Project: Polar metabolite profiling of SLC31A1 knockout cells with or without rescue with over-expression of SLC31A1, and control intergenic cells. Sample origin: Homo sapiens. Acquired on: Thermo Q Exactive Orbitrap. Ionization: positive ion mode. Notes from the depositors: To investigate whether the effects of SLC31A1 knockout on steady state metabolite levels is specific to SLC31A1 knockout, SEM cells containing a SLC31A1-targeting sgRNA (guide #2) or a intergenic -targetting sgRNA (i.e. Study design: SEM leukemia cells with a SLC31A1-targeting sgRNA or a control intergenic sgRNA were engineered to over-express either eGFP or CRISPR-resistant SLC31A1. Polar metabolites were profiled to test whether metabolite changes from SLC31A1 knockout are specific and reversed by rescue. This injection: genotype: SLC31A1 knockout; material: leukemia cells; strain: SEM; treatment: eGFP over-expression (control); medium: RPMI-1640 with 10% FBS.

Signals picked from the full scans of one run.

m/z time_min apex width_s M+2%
113.035 9.23 1.9e5 16 -
316.127 9.25 8.1e5 11 -
147.125 9.25 8.0e5 19 -
130.090 9.25 7.5e5 13 -
267.108 9.25 4.8e5 42 -
152.032 9.25 3.4e5 11 -
214.180 9.25 2.4e5 43 -
361.051 9.25 2.3e5 13 -
166.064 9.25 2.3e5 34 -
107.060 9.25 2.2e5 35 -
147.081 9.28 2.6e6 13 -
130.054 9.28 2.1e6 14 -
214.119 9.28 1.6e6 27 -
110.027 9.28 9.8e5 16 -
426.048 9.28 6.4e5 14 -
304.161 9.28 6.3e5 16 -
130.058 9.28 5.6e5 18 -
147.088 9.28 4.6e5 13 -
151.048 9.28 4.2e5 16 -
154.061 9.28 4.2e5 21 -
130.060 9.28 4.0e5 14 -
137.034 9.28 3.9e5 16 -
324.098 9.28 3.6e5 18 -
165.085 9.28 2.5e5 11 -
103.956 9.28 2.1e5 32 -
690.114 9.28 2.1e5 13 -
191.066 9.28 2.0e5 18 -
341.219 9.28 1.7e5 13 -
235.634 9.31 1.5e6 16 -
332.562 9.31 9.6e5 13 -
73.790 9.31 7.8e5 14 -
542.068 9.31 6.3e5 18 -
470.261 9.31 5.9e5 13 -
112.039 9.31 4.0e5 13 -
225.054 9.31 3.8e5 16 -
155.107 9.31 3.3e5 45 -
117.139 9.31 3.1e5 57 -
125.038 9.31 2.9e5 43 -
428.037 9.31 2.9e5 16 -
170.165 9.31 2.9e5 42 -
